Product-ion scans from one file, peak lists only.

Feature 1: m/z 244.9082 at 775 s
MAIN PEAKS | 244.908
OTHER PEAKS | 174.970, 181.944, 209.939
